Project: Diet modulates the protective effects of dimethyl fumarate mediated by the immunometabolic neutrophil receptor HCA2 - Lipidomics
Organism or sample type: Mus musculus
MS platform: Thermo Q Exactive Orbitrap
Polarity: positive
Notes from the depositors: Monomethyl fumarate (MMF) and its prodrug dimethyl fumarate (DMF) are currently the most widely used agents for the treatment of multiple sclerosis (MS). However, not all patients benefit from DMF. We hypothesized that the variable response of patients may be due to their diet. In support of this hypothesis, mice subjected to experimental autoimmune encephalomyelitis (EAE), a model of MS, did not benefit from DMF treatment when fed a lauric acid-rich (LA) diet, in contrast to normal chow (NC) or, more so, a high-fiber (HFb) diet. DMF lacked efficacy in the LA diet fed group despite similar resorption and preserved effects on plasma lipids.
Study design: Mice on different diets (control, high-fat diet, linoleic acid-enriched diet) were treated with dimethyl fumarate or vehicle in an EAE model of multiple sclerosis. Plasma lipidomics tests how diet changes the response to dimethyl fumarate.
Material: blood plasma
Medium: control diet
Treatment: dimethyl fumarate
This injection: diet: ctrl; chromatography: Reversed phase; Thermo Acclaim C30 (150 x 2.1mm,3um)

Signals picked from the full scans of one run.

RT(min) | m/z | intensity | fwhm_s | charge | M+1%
22.20 | 1185.0737 | 4.9e5 | 23 | 1 | 83
22.20 | 1533.3021 | 3.9e5 | 20 | 1 | 84
22.20 | 1576.4580 | 2.9e5 | 11 | - | -
22.24 | 962.9135 | 1.1e7 | 14 | 1 | 66
22.24 | 967.8686 | 2.9e6 | 11 | 1 | 67
22.24 | 993.8845 | 2.5e6 | 14 | 1 | 55
22.24 | 1354.2382 | 1.5e6 | 17 | 1 | 96
22.24 | 1019.9002 | 1.5e6 | 14 | 1 | 55
22.24 | 1508.2932 | 6.6e5 | 14 | - | -
22.24 | 822.8291 | 6.3e5 | 11 | - | -
22.24 | 1455.2600 | 3.7e5 | 8 | - | -
22.29 | 1014.9446 | 6.4e6 | 14 | 1 | 71
22.29 | 936.8981 | 5.4e6 | 11 | 1 | 67
22.29 | 1350.2865 | 2.2e6 | 14 | 1 | 56
22.29 | 906.8872 | 1.4e6 | 14 | 1 | 66
22.29 | 941.8546 | 1.3e6 | 11 | - | -
22.29 | 1066.9766 | 1.2e6 | 11 | 1 | 73
22.29 | 911.8431 | 9.1e5 | 11 | 1 | 56
22.29 | 1954.8136 | 7.7e5 | 14 | - | -
22.29 | 2008.8616 | 7.3e5 | 11 | - | -
22.29 | 633.6178 | 7.0e5 | 14 | - | -
22.29 | 958.9189 | 6.7e5 | 14 | 1 | 75
22.29 | 1949.8632 | 5.0e5 | 17 | - | -
22.33 | 1980.8364 | 6.9e6 | 11 | 1 | 143
22.33 | 1975.8851 | 5.1e6 | 8 | 1 | 139
22.33 | 670.6513 | 3.7e6 | 11 | 1 | 49
22.33 | 1306.2436 | 3.6e6 | 11 | - | -
22.33 | 675.6065 | 2.1e6 | 11 | 1 | 54
22.33 | 932.9036 | 1.3e6 | 14 | 1 | 68
22.33 | 607.6037 | 1.2e6 | 11 | 1 | 42
22.33 | 1040.9602 | 1.2e6 | 20 | 1 | 77
22.33 | 880.8718 | 1.0e6 | 11 | 1 | 66
22.33 | 885.8275 | 7.9e5 | 11 | - | -
22.33 | 1092.9924 | 7.5e5 | 14 | 1 | 71
22.33 | 996.9344 | 7.1e5 | 20 | 1 | 66
22.33 | 937.8582 | 5.8e5 | 17 | 1 | 67
22.33 | 1348.1919 | 3.8e5 | 17 | 1 | 101
22.33 | 914.8946 | 3.7e5 | 11 | 1 | 60
22.33 | 1001.8879 | 2.5e5 | 19 | - | -
22.33 | 659.6348 | 2.1e5 | 14 | - | -
22.38 | 1263.1918 | 7.1e6 | 11 | 1 | 99
22.38 | 946.9200 | 5.8e6 | 16 | 1 | 68
22.38 | 976.9291 | 3.1e6 | 11 | 1 | 65
22.38 | 862.8617 | 2.0e6 | 11 | 1 | 62
22.38 | 1002.9455 | 1.9e6 | 13 | 1 | 74
22.38 | 888.8774 | 1.4e6 | 14 | 1 | 69
22.38 | 673.6517 | 1.4e6 | 19 | 1 | 46
22.38 | 1028.9609 | 1.1e6 | 13 | 1 | 77
22.38 | 1343.2419 | 9.8e5 | 14 | 1 | 57
22.38 | 867.8170 | 8.1e5 | 19 | 1 | 62
22.38 | 1338.2877 | 7.5e5 | 11 | - | -
22.38 | 920.8492 | 7.1e5 | 13 | 1 | 42
22.38 | 981.8851 | 6.6e5 | 8 | 1 | 66
22.38 | 893.8332 | 5.9e5 | 14 | 1 | 60
22.38 | 929.8910 | 5.7e5 | 16 | - | -
22.38 | 1054.9777 | 4.6e5 | 16 | 1 | 75
22.38 | 1994.8541 | 3.8e5 | 8 | - | -
22.38 | 589.5932 | 3.4e5 | 11 | - | -
22.38 | 623.5791 | 2.9e5 | 19 | - | -
22.38 | 1033.9164 | 2.4e5 | 11 | - | -
22.42 | 920.9048 | 8.0e6 | 13 | 1 | 66
22.42 | 925.8595 | 5.7e6 | 13 | 1 | 64
22.42 | 647.6361 | 5.0e6 | 11 | 1 | 47
22.42 | 951.8753 | 2.9e6 | 18 | 1 | 67
22.42 | 972.9354 | 2.3e6 | 16 | 1 | 68
22.42 | 950.9142 | 1.7e6 | 13 | 1 | 58
22.42 | 977.8902 | 1.2e6 | 16 | 1 | 69
22.42 | 836.8456 | 8.3e5 | 19 | 1 | 70
22.42 | 903.8787 | 7.0e5 | 19 | 1 | 72
22.42 | 1212.9968 | 5.3e5 | 8 | 1 | 79
22.42 | 1007.9006 | 5.3e5 | 13 | 1 | 64
22.42 | 841.8008 | 4.2e5 | 11 | - | -
22.42 | 1510.3108 | 3.7e5 | 16 | 1 | 44
22.42 | 955.8694 | 3.7e5 | 11 | 1 | 80
22.42 | 1484.2958 | 2.3e5 | 19 | - | -
22.47 | 621.6206 | 6.3e6 | 11 | 1 | 44
22.47 | 675.6660 | 7.1e5 | 13 | 1 | 47
22.47 | 316.1888 | 5.0e5 | 517 | 1 | 18
22.47 | 1119.0098 | 4.5e5 | 15 | 1 | 98
22.47 | 902.8911 | 2.8e5 | 12 | - | -
22.47 | 580.5405 | 2.3e5 | 10 | - | -
22.51 | 894.8898 | 3.8e6 | 10 | 1 | 62
22.51 | 990.9474 | 3.6e6 | 12 | 1 | 74
22.51 | 899.8448 | 3.5e6 | 10 | 1 | 57
22.51 | 1016.9631 | 2.2e6 | 17 | 1 | 74
22.51 | 1042.9792 | 2.1e6 | 12 | 1 | 70
22.51 | 1068.9953 | 1.5e6 | 15 | 1 | 70
22.51 | 649.6521 | 1.5e6 | 15 | 1 | 43
22.51 | 995.9028 | 9.2e5 | 12 | 1 | 70
22.51 | 1047.9341 | 5.3e5 | 12 | 1 | 67
22.51 | 876.8746 | 4.2e5 | 10 | 1 | 53
22.51 | 1073.9505 | 3.7e5 | 15 | - | -
22.51 | 1339.2116 | 2.6e5 | 10 | - | -
22.51 | 850.8629 | 2.3e5 | 11 | 1 | 66
22.51 | 1107.0112 | 2.2e5 | 9 | 1 | 79
22.51 | 881.8335 | 2.1e5 | 12 | - | -
22.56 | 1095.0113 | 2.6e6 | 11 | 1 | 73
22.56 | 964.9322 | 1.8e6 | 11 | 1 | 70
22.56 | 1021.9191 | 7.3e5 | 14 | 1 | 58
22.56 | 1099.9668 | 6.7e5 | 11 | 1 | 80
22.56 | 1145.0273 | 3.3e5 | 14 | 1 | 83
22.59 | 934.9219 | 6.0e5 | 10 | 1 | 68
22.59 | 969.8883 | 5.3e5 | 11 | 1 | 71
22.59 | 939.8772 | 5.0e5 | 10 | 1 | 59
22.59 | 1281.0811 | 3.2e5 | 10 | 1 | 83
22.59 | 661.6510 | 2.4e5 | 12 | 1 | 43
22.62 | 635.6374 | 5.3e5 | 10 | - | -
22.62 | 913.8620 | 4.9e5 | 10 | 1 | 59
22.62 | 960.9385 | 3.7e5 | 15 | 1 | 65
22.62 | 1171.0430 | 2.9e5 | 10 | 1 | 86
22.62 | 1087.9674 | 2.3e5 | 11 | 1 | 72
22.62 | 965.8920 | 2.0e5 | 15 | 1 | 76
22.66 | 1331.2578 | 2.8e6 | 11 | 1 | 106
22.66 | 1056.9955 | 7.5e5 | 11 | 1 | 77
22.66 | 1121.0270 | 7.5e5 | 11 | 1 | 83
22.66 | 1083.0126 | 7.3e5 | 13 | 1 | 75
22.66 | 1336.2117 | 6.5e5 | 10 | 1 | 104
22.66 | 1004.9630 | 6.1e5 | 10 | 1 | 65
22.66 | 908.9066 | 4.5e5 | 10 | 1 | 62
22.66 | 1061.9506 | 2.6e5 | 10 | 1 | 70
22.66 | 1125.9827 | 2.2e5 | 11 | 1 | 87
22.66 | 916.9111 | 2.0e5 | 11 | 1 | 77
22.66 | 1009.9185 | 1.9e5 | 11 | 1 | 73
22.68 | 1109.0271 | 8.5e5 | 9 | 1 | 84
22.68 | 975.9568 | 8.2e5 | 15 | 1 | 37
22.68 | 890.8955 | 3.9e5 | 13 | 1 | 71
22.68 | 1113.9824 | 2.6e5 | 11 | 1 | 78
22.68 | 895.8513 | 2.2e5 | 13 | 1 | 51
22.68 | 786.6044 | 2.2e5 | 73 | 1 | 52
22.72 | 978.9470 | 5.1e5 | 13 | 1 | 58
22.72 | 1030.9791 | 4.9e5 | 17 | 1 | 77
22.72 | 1000.9683 | 4.0e5 | 14 | 1 | 67
22.72 | 864.8797 | 2.5e5 | 12 | 1 | 61
22.72 | 1005.9224 | 2.1e5 | 17 | 1 | 67
22.75 | 948.9371 | 2.4e6 | 10 | 1 | 66
22.75 | 953.8922 | 1.7e6 | 10 | 1 | 71
22.75 | 675.6683 | 1.0e6 | 10 | 1 | 54
22.75 | 1147.0425 | 5.9e5 | 10 | 1 | 87
22.75 | 931.9100 | 2.1e5 | 9 | 1 | 61
22.75 | 1151.9983 | 1.9e5 | 9 | 1 | 76
22.78 | 1097.0270 | 2.9e6 | 10 | 1 | 78
22.78 | 649.6528 | 1.7e6 | 8 | 1 | 50
22.78 | 974.9531 | 1.2e6 | 17 | - | -
22.78 | 1044.9953 | 9.8e5 | 17 | 1 | 70
22.78 | 1101.9821 | 9.5e5 | 10 | 1 | 77
22.78 | 979.9077 | 7.4e5 | 17 | 1 | 69
22.78 | 1050.9521 | 2.2e5 | 15 | - | -
22.80 | 1071.0115 | 2.6e6 | 12 | 1 | 74
22.80 | 922.9213 | 1.3e6 | 10 | 1 | 66
22.80 | 927.8763 | 1.3e6 | 10 | 1 | 65
22.80 | 1075.9663 | 9.0e5 | 12 | 1 | 71
22.80 | 1018.9798 | 7.3e5 | 12 | 1 | 71
22.80 | 677.6837 | 3.6e5 | 10 | 1 | 45
22.83 | 1123.0427 | 2.1e6 | 10 | 1 | 83
22.83 | 1127.9978 | 7.8e5 | 10 | 1 | 76
22.83 | 1173.0586 | 2.9e5 | 12 | 1 | 85
22.83 | 1283.0962 | 2.7e5 | 10 | 1 | 91
22.83 | 1023.9347 | 2.5e5 | 10 | 1 | 67
22.86 | 992.9632 | 5.8e5 | 10 | 1 | 62
22.86 | 997.9183 | 1.9e5 | 10 | 1 | 56
22.89 | 1049.9509 | 3.2e5 | 17 | - | -
22.89 | 962.9530 | 2.2e5 | 10 | 1 | 71
22.92 | 1059.0104 | 4.4e5 | 17 | 1 | 77
22.95 | 369.3527 | 3.1e6 | 8 | 1 | 29
22.95 | 876.8041 | 2.2e6 | 8 | 1 | 56
22.95 | 872.7747 | 1.8e6 | 8 | - | -
22.95 | 690.6216 | 1.7e6 | 8 | 1 | 52
22.95 | 900.8050 | 1.2e6 | 8 | 1 | 57
22.95 | 1085.0265 | 1.1e6 | 11 | 1 | 76
22.95 | 666.6214 | 1.1e6 | 8 | 1 | 50
22.95 | 1111.0422 | 9.1e5 | 10 | 1 | 83
22.95 | 922.7906 | 6.9e5 | 8 | 1 | 56
22.95 | 877.7307 | 6.6e5 | 22 | 1 | 58
22.95 | 1149.0571 | 5.7e5 | 11 | 1 | 83
22.95 | 1089.9819 | 4.4e5 | 10 | 1 | 71
22.95 | 1115.9977 | 3.6e5 | 10 | 1 | 71
22.95 | 920.7758 | 3.4e5 | 8 | 1 | 65
22.95 | 1399.3200 | 3.3e5 | 10 | 1 | 120
22.95 | 901.7316 | 3.1e5 | 10 | 1 | 54
22.95 | 829.8017 | 3.0e5 | 8 | 1 | 61
22.95 | 927.7462 | 2.7e5 | 11 | 1 | 57
22.95 | 1032.9946 | 2.7e5 | 13 | 1 | 62
22.95 | 948.8063 | 2.6e5 | 10 | 1 | 61
22.95 | 946.7890 | 2.5e5 | 8 | 1 | 62
22.95 | 1317.2191 | 2.4e5 | 5 | - | -
22.95 | 1315.2090 | 2.2e5 | 5 | - | -
22.95 | 941.8913 | 2.1e5 | 8 | 1 | 60
22.95 | 929.7609 | 2.0e5 | 32 | 1 | 54
22.95 | 936.9370 | 1.9e5 | 10 | 1 | 74
22.95 | 663.6685 | 1.9e5 | 10 | 1 | 38
22.97 | 874.7895 | 3.1e6 | 8 | 1 | 53
22.97 | 898.7900 | 1.5e6 | 8 | 1 | 56
22.97 | 848.7738 | 1.0e6 | 8 | 1 | 57
22.97 | 896.7725 | 8.3e5 | 8 | 1 | 60
22.97 | 846.7588 | 6.5e5 | 8 | 1 | 54
22.97 | 880.7492 | 5.5e5 | 54 | - | -
22.97 | 714.6215 | 5.4e5 | 8 | 1 | 61
22.97 | 924.8018 | 5.2e5 | 8 | 1 | 67
22.97 | 903.7457 | 4.9e5 | 20 | 1 | 59
22.97 | 905.7602 | 4.5e5 | 10 | 1 | 51
